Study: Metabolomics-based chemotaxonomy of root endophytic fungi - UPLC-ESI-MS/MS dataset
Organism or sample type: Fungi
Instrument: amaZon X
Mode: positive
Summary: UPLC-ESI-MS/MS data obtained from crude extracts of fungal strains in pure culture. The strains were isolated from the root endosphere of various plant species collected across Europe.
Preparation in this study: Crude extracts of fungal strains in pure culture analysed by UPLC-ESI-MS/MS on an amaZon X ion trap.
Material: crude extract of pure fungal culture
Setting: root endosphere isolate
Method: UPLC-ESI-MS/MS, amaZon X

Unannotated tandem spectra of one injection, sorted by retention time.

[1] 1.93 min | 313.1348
109.0693 45
123.0449 51
219.1149 47
237.1945 53
257.0082 46
269.9677 72
271.9923 50
292.9782 62
294.0715 100
295.1007 90

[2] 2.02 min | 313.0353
109.0523 54
123.0453 43
219.1730 46
237.1773 88
257.1329 64
265.9774 36
269.8574 61
293.1594 65
294.2393 65
295.1407 100

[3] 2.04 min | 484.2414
238.9533 75
257.0182 53
286.9772 100
335.0413 54
366.0380 99
398.9507 71
423.0639 46
444.9711 46
466.0134 63
467.0549 62

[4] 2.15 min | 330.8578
189.0751 12
191.0718 12
221.0305 12
237.1048 18
255.0938 8
293.1007 8
295.1141 37
311.1102 33
312.2023 13
313.1805 100

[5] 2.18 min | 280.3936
135.0803 15
138.0317 15
179.9881 100
182.0805 14
205.9603 13
237.0129 13
252.0252 14
261.0236 38
262.0358 27
263.0209 19

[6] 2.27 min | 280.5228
125.0514 9
137.0302 9
147.0372 14
179.9855 100
181.9961 8
218.9958 11
244.9716 8
261.1128 15
261.9870 37
262.9948 11

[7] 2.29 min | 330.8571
189.1220 11
219.1329 12
221.0815 10
237.1473 11
255.1061 10
295.1246 41
311.1002 29
312.1036 6
313.1774 100
314.1532 8

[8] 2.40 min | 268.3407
151.0506 19
182.0867 18
222.1852 17
223.9231 19
236.9092 39
237.9088 100
248.0819 36
249.0221 41
250.0682 35
251.0295 24

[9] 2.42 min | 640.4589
196.0695 100
214.0766 43
427.2178 20
527.2521 35
528.1376 11
603.8685 13
610.0372 7
612.2092 16
620.8259 8
622.0430 8

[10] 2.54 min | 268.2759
136.0182 36
189.0507 30
237.9088 57
244.7906 27
247.9745 31
248.9900 67
249.2195 26
250.0351 100
250.9692 33
252.8556 54

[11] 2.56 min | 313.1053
109.0594 100
123.0467 81
135.0388 49
237.1710 83
257.2346 55
267.0863 45
293.0404 100
294.0392 99
295.0831 97
296.0180 45

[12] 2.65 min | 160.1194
114.9044 90
117.8770 17
127.9619 5
129.8654 25
132.0224 26
139.9907 12
140.9773 30
141.8653 100
